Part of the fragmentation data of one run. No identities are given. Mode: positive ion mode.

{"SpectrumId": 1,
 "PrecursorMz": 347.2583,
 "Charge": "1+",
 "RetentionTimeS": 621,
 "masses": [81.070, 83.086, 85.101, 93.070, 95.086, 105.070, 107.086, 109.101, 119.086, 121.101, 123.081, 131.086, 133.101, 135.081, 145.102, 147.117, 157.101, 159.117, 171.117, 173.133, 183.117, 185.133, 187.149, 197.132, 199.149, 209.133, 215.143, 217.159, 227.144, 285.221, 299.236, 311.237, 315.159, 329.210, 329.248, 347.258],
 "heights": [16, 6, 100, 9, 21, 5, 19, 11, 21, 17, 12, 14, 21, 10, 21, 14, 20, 15, 15, 71, 15, 26, 13, 13, 13, 9, 13, 11, 6, 6, 10, 16, 20, 15, 34, 41]}

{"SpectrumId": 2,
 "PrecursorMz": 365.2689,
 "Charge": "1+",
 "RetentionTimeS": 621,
 "masses": [81.070, 83.086, 85.101, 93.070, 95.086, 105.070, 107.086, 109.102, 119.086, 121.101, 125.096, 131.086, 133.101, 135.081, 145.101, 147.117, 157.101, 159.118, 161.133, 171.117, 173.133, 183.117, 185.132, 187.149, 189.128, 191.144, 197.133, 199.148, 215.144, 217.159, 293.046, 311.237, 329.248, 347.259, 349.110, 365.269],
 "heights": [9, 5, 77, 8, 12, 8, 11, 5, 14, 9, 4, 12, 14, 5, 14, 11, 10, 16, 9, 19, 100, 8, 24, 13, 8, 5, 13, 13, 10, 10, 9, 11, 31, 9, 13, 6]}

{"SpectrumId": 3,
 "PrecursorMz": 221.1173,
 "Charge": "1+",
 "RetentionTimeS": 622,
 "masses": [105.070, 123.044, 133.101, 137.060, 147.081, 151.076, 161.096, 165.055, 175.112, 179.107, 193.122, 203.107, 221.118],
 "heights": [2, 1, 3, 11, 2, 1, 100, 72, 24, 58, 3, 24, 70]}

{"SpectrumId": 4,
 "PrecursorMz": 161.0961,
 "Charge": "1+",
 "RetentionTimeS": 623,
 "masses": [79.055, 91.054, 93.070, 105.070, 107.050, 113.964, 115.054, 117.070, 118.078, 119.086, 121.065, 128.062, 131.086, 133.065, 133.101, 143.086, 145.065, 146.073, 161.096],
 "heights": [1, 5, 3, 25, 1, 1, 1, 1, 1, 6, 3, 1, 4, 4, 24, 2, 1, 7, 100]}

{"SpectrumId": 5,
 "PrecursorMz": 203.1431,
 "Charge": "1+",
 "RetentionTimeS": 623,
 "masses": [119.086, 143.086, 145.101, 155.085, 156.093, 157.101, 159.117, 161.096, 161.133, 170.109, 175.112, 185.133, 203.143],
 "heights": [2, 1, 1, 1, 1, 6, 1, 3, 2, 12, 1, 29, 100]}

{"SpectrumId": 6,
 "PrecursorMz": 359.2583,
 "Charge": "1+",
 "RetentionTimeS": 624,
 "masses": [81.070, 91.055, 93.070, 95.086, 97.102, 105.070, 107.086, 109.065, 109.101, 111.080, 119.086, 121.065, 121.102, 123.081, 123.117, 131.086, 133.101, 137.097, 139.113, 145.102, 149.097, 157.101, 159.117, 161.096, 173.096, 173.133, 187.149, 197.132, 199.147, 209.134, 270.250, 281.192, 313.218, 341.211, 341.248, 359.257],
 "heights": [49, 16, 19, 60, 17, 18, 46, 24, 47, 15, 27, 21, 15, 15, 18, 15, 20, 21, 14, 16, 22, 17, 14, 19, 19, 23, 21, 16, 14, 16, 14, 15, 14, 23, 49, 100]}

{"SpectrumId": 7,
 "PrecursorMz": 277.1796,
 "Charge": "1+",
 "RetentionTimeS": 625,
 "masses": [93.070, 95.086, 105.070, 107.086, 109.065, 119.086, 121.065, 121.101, 123.117, 131.086, 133.101, 137.060, 147.044, 147.080, 147.117, 149.132, 159.117, 161.096, 163.076, 165.055, 175.112, 177.128, 179.107, 185.133, 203.107, 217.159, 219.139, 221.117, 235.170, 236.173, 259.170, 259.206, 277.180],
 "heights": [2, 1, 2, 2, 1, 2, 2, 2, 1, 1, 2, 1, 2, 1, 2, 2, 2, 49, 5, 12, 12, 1, 17, 1, 33, 2, 5, 25, 100, 6, 1, 2, 85]}

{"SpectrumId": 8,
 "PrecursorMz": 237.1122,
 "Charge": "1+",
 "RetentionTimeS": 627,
 "masses": [81.070, 83.049, 85.029, 93.070, 95.086, 107.086, 109.101, 111.044, 111.081, 121.101, 124.052, 125.024, 125.060, 129.055, 131.085, 135.044, 135.080, 135.117, 145.101, 149.097, 153.055, 163.040, 163.112, 173.133, 177.091, 177.127, 181.050, 181.122, 191.107, 191.144, 195.102, 209.117, 219.102, 219.138, 219.175, 237.112],
 "heights": [13, 9, 12, 13, 16, 12, 10, 32, 11, 14, 10, 9, 16, 4, 5, 9, 9, 5, 8, 4, 42, 17, 15, 4, 5, 4, 65, 9, 35, 9, 17, 100, 18, 18, 5, 82]}

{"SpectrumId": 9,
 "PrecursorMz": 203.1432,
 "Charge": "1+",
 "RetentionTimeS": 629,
 "masses": [93.070, 95.085, 105.070, 109.101, 111.968, 119.086, 121.102, 129.979, 133.101, 143.086, 145.101, 147.081, 147.117, 156.093, 157.101, 159.117, 161.096, 161.133, 170.109, 175.112, 175.148, 185.096, 185.133, 203.143],
 "heights": [1, 2, 3, 1, 5, 5, 1, 2, 4, 2, 2, 1, 4, 1, 6, 3, 15, 5, 11, 4, 1, 1, 28, 100]}

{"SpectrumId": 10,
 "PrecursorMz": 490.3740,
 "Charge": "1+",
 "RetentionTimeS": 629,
 "masses": [86.097, 104.107, 132.102, 490.374],
 "heights": [4, 100, 19, 92]}

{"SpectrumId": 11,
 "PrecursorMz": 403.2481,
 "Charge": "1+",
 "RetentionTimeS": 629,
 "masses": [79.055, 81.070, 91.054, 93.070, 95.049, 95.086, 105.070, 107.049, 107.086, 109.065, 109.101, 117.070, 119.086, 121.065, 121.101, 123.081, 125.060, 131.086, 133.101, 135.081, 137.096, 149.096, 151.076, 159.081, 159.117, 161.133, 167.107, 169.086, 177.091, 195.102, 211.097, 213.112, 229.159, 367.227, 385.238, 403.247],
 "heights": [10, 5, 10, 10, 8, 65, 23, 5, 15, 5, 17, 6, 18, 5, 10, 10, 8, 13, 100, 7, 22, 15, 21, 5, 6, 47, 5, 37, 13, 20, 6, 11, 7, 5, 16, 31]}

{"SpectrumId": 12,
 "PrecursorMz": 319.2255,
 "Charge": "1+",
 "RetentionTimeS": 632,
 "masses": [81.070, 85.065, 93.070, 95.086, 105.070, 107.086, 109.065, 109.101, 111.081, 111.117, 113.060, 119.085, 121.102, 123.081, 123.117, 131.086, 145.102, 147.117, 159.117, 161.096, 163.112, 171.116, 173.133, 185.133, 187.148, 189.129, 191.107, 191.143, 215.143, 233.155, 255.211, 259.133, 273.221, 301.181, 301.216, 319.225],
 "heights": [11, 5, 10, 16, 4, 12, 3, 13, 5, 27, 4, 10, 9, 3, 4, 5, 7, 3, 14, 5, 5, 3, 22, 4, 3, 3, 4, 10, 3, 3, 4, 3, 3, 6, 28, 100]}

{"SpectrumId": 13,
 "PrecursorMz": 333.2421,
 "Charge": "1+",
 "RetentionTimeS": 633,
 "masses": [81.070, 85.101, 91.054, 93.070, 95.086, 104.968, 105.070, 107.086, 109.065, 109.101, 119.086, 121.101, 122.979, 123.117, 125.097, 131.086, 133.101, 135.080, 143.086, 145.102, 147.117, 157.102, 159.117, 161.133, 171.117, 173.133, 183.117, 185.133, 199.147, 201.127, 213.128, 269.227, 297.221, 315.197, 315.232, 333.243],
 "heights": [24, 100, 15, 22, 19, 26, 25, 17, 13, 20, 28, 17, 28, 8, 8, 13, 17, 6, 20, 16, 14, 25, 47, 7, 16, 21, 17, 27, 7, 8, 6, 7, 13, 10, 33, 49]}

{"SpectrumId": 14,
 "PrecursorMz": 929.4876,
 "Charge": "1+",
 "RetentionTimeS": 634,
 "masses": [213.074, 338.118, 364.377, 489.299, 499.347, 575.336, 636.399, 679.376, 750.027, 783.424, 785.823, 929.489],
 "heights": [5, 4, 4, 14, 4, 5, 5, 5, 4, 15, 4, 100]}

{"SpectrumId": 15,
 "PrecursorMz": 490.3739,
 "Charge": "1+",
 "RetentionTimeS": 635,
 "masses": [79.054, 81.070, 86.097, 93.070, 95.086, 104.107, 109.102, 121.101, 123.080, 132.102, 133.101, 145.102, 403.126, 421.135, 426.141, 483.950, 490.374],
 "heights": [1, 1, 2, 1, 1, 95, 1, 1, 1, 21, 1, 1, 1, 2, 2, 1, 100]}

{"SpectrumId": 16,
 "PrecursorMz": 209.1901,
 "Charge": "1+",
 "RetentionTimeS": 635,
 "masses": [79.055, 81.070, 83.049, 83.086, 85.065, 91.054, 93.070, 95.086, 97.065, 97.101, 99.081, 107.086, 109.101, 111.080, 117.960, 121.065, 121.102, 123.081, 123.117, 125.096, 133.102, 135.080, 135.117, 135.970, 139.112, 149.097, 149.132, 150.066, 153.092, 153.127, 163.111, 167.143, 185.997, 191.144, 191.179, 209.190],
 "heights": [1, 5, 7, 1, 1, 1, 5, 5, 13, 1, 1, 8, 4, 9, 9, 1, 7, 1, 1, 12, 1, 1, 4, 4, 8, 1, 2, 4, 2, 5, 1, 3, 1, 1, 3, 100]}

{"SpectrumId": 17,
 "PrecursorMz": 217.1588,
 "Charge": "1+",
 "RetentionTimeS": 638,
 "masses": [80.948, 90.977, 119.086, 133.101, 143.086, 145.101, 147.117, 156.094, 157.101, 159.117, 161.096, 170.109, 171.117, 173.133, 175.112, 175.148, 184.125, 199.148, 201.127, 217.159],
 "heights": [3, 1, 2, 3, 2, 1, 1, 1, 4, 2, 3, 3, 18, 2, 1, 3, 2, 14, 1, 100]}

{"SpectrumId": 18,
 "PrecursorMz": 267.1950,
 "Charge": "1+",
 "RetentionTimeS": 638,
 "masses": [81.070, 83.086, 93.070, 95.086, 97.065, 98.984, 105.070, 107.086, 109.065, 109.101, 119.086, 121.102, 123.081, 123.117, 133.101, 137.096, 147.117, 165.091, 179.143, 189.164, 207.175, 221.190, 239.164, 249.185, 267.196],
 "heights": [3, 1, 2, 5, 1, 2, 2, 3, 3, 4, 4, 1, 9, 2, 2, 1, 1, 3, 6, 4, 100, 14, 1, 4, 39]}

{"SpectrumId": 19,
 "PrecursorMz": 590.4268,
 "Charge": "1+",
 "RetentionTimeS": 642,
 "masses": [85.101, 87.044, 89.060, 93.070, 101.115, 104.107, 104.132, 107.085, 121.065, 133.086, 135.081, 147.080, 149.096, 163.112, 165.091, 177.112, 177.127, 178.044, 193.122, 209.118, 219.868, 247.206, 274.228, 291.231, 335.258, 447.257, 447.349, 573.399, 582.329, 590.419],
 "heights": [19, 14, 100, 6, 3, 4, 3, 4, 33, 65, 12, 15, 19, 6, 17, 24, 6, 4, 5, 3, 3, 14, 4, 32, 6, 16, 4, 15, 4, 4]}

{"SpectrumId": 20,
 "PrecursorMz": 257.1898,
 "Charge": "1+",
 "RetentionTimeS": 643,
 "masses": [81.070, 91.054, 93.070, 95.086, 105.070, 107.086, 109.101, 119.085, 121.101, 123.081, 123.117, 131.086, 133.101, 135.117, 143.086, 145.101, 155.085, 157.102, 159.117, 161.132, 169.102, 171.117, 173.133, 183.117, 185.133, 187.112, 187.148, 197.133, 199.148, 201.127, 211.148, 213.164, 215.180, 229.196, 239.180, 257.190],
 "heights": [5, 3, 4, 16, 10, 10, 4, 10, 5, 4, 4, 17, 20, 16, 4, 14, 3, 16, 14, 4, 7, 16, 36, 9, 7, 9, 3, 7, 23, 13, 3, 9, 13, 22, 12, 100]}

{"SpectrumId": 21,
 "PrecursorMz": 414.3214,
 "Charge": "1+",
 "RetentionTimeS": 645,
 "masses": [75.893, 81.070, 84.889, 85.101, 89.060, 91.054, 93.070, 95.049, 95.086, 97.101, 105.070, 107.086, 109.101, 121.065, 129.081, 133.086, 147.080, 149.096, 165.091, 177.112, 183.101, 209.117, 219.744, 247.204, 271.154, 287.030, 291.230, 315.240, 354.979, 369.126, 372.944, 396.420, 397.295, 399.147],
 "heights": [2, 3, 2, 19, 55, 2, 12, 3, 10, 3, 2, 5, 5, 93, 2, 31, 6, 5, 57, 12, 3, 18, 2, 4, 100, 3, 4, 3, 3, 6, 3, 9, 14, 3]}

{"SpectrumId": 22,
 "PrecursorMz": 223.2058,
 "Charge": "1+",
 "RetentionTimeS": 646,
 "masses": [81.070, 83.049, 83.086, 85.065, 85.101, 91.054, 93.070, 95.049, 95.086, 97.065, 97.101, 107.086, 109.101, 111.081, 112.967, 121.101, 123.080, 123.117, 125.096, 135.081, 135.117, 139.075, 139.112, 149.024, 149.096, 149.133, 151.149, 153.128, 158.972, 163.112, 163.148, 167.107, 167.143, 181.158, 205.196, 223.206],
 "heights": [4, 6, 5, 1, 1, 1, 4, 1, 6, 5, 1, 4, 3, 10, 2, 4, 1, 1, 7, 1, 2, 1, 27, 1, 1, 2, 1, 12, 2, 1, 1, 1, 3, 1, 2, 100]}

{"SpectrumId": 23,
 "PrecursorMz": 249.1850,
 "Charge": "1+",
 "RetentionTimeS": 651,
 "masses": [81.070, 82.954, 83.086, 91.054, 95.049, 95.086, 97.065, 105.070, 107.085, 109.065, 109.101, 119.086, 121.101, 123.117, 124.087, 133.101, 135.117, 137.060, 137.133, 145.102, 147.118, 162.044, 165.090, 165.128, 175.111, 193.123, 231.175, 231.212, 249.185],
 "heights": [14, 2, 17, 3, 3, 19, 10, 3, 6, 5, 32, 4, 6, 6, 10, 5, 5, 6, 4, 3, 3, 5, 3, 5, 4, 100, 3, 5, 48]}

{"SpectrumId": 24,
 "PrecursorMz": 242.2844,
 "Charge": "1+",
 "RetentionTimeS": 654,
 "masses": [85.101, 95.086, 97.101, 102.092, 109.102, 131.974, 133.101, 189.164, 242.285],
 "heights": [12, 1, 1, 1, 2, 1, 1, 1, 100]}

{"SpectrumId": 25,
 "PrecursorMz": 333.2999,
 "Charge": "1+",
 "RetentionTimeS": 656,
 "masses": [81.070, 85.101, 89.060, 93.070, 95.086, 97.101, 99.117, 104.968, 107.071, 109.102, 122.979, 133.086, 149.133, 151.097, 163.113, 169.101, 315.233, 333.297],
 "heights": [1, 44, 100, 1, 2, 2, 4, 2, 7, 2, 4, 18, 1, 52, 1, 1, 1, 1]}

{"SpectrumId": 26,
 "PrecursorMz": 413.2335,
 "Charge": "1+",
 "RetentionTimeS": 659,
 "masses": [81.070, 85.065, 87.044, 95.086, 105.070, 107.086, 109.101, 121.101, 123.117, 129.970, 143.086, 188.983, 205.235, 242.095, 282.203, 301.108, 413.233],
 "heights": [1, 1, 1, 2, 1, 1, 1, 2, 1, 1, 1, 16, 1, 31, 1, 50, 100]}

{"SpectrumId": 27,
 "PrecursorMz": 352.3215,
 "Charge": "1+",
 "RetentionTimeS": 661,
 "masses": [79.055, 81.070, 83.050, 83.086, 89.060, 93.070, 95.086, 97.065, 97.102, 105.070, 107.086, 109.101, 111.080, 111.117, 121.101, 123.117, 133.101, 135.117, 137.132, 147.117, 149.133, 153.128, 159.117, 161.132, 163.149, 165.164, 173.133, 187.148, 209.154, 223.170, 237.185, 299.273, 307.299, 317.284, 335.295, 352.324],
 "heights": [7, 59, 4, 21, 4, 8, 61, 5, 14, 3, 10, 40, 4, 6, 12, 18, 5, 10, 10, 5, 7, 6, 5, 5, 5, 3, 6, 5, 5, 4, 4, 6, 6, 20, 100, 21]}

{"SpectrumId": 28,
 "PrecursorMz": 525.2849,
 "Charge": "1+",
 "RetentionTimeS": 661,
 "masses": [121.065, 133.065, 147.081, 161.060, 173.096, 175.076, 175.111, 189.128, 192.119, 199.111, 217.123, 260.888, 360.938, 437.333, 447.345, 507.417],
 "heights": [1, 2, 22, 20, 2, 27, 1, 11, 1, 9, 100, 1, 1, 1, 2, 2]}

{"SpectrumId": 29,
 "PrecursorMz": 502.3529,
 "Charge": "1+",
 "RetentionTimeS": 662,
 "masses": [81.070, 91.054, 93.070, 95.049, 95.086, 105.070, 107.086, 109.065, 109.101, 119.086, 121.101, 123.081, 131.086, 133.101, 135.081, 135.117, 145.102, 147.081, 147.117, 149.096, 157.101, 159.117, 161.096, 163.112, 171.117, 173.133, 175.112, 189.128, 201.128, 203.144, 215.144, 269.190, 327.195, 431.295, 449.306, 467.317],
 "heights": [21, 16, 33, 74, 17, 16, 59, 23, 48, 26, 63, 28, 51, 28, 97, 16, 22, 18, 16, 79, 14, 16, 26, 22, 18, 23, 30, 20, 16, 13, 17, 13, 18, 21, 100, 28]}

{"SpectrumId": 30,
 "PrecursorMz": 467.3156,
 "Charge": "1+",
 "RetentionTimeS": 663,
 "masses": [79.055, 81.070, 91.054, 93.070, 95.049, 95.086, 105.070, 107.086, 109.065, 109.101, 119.086, 121.101, 123.081, 131.086, 133.101, 135.081, 135.117, 145.101, 147.080, 147.117, 149.096, 157.102, 159.117, 161.096, 163.112, 173.133, 175.112, 189.127, 201.127, 215.144, 255.233, 256.235, 327.197, 431.296, 449.306, 467.318],
 "heights": [14, 23, 16, 33, 85, 21, 19, 55, 25, 43, 25, 49, 25, 40, 23, 100, 14, 17, 11, 15, 59, 12, 17, 24, 19, 20, 22, 13, 14, 17, 11, 21, 11, 12, 52, 33]}

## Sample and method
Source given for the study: environmental samples
Acquired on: Q Exactive
Method: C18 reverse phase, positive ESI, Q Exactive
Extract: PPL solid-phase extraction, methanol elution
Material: seawater dissolved organic matter
Latitude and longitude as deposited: 34.85 N, 121.49 W
Project: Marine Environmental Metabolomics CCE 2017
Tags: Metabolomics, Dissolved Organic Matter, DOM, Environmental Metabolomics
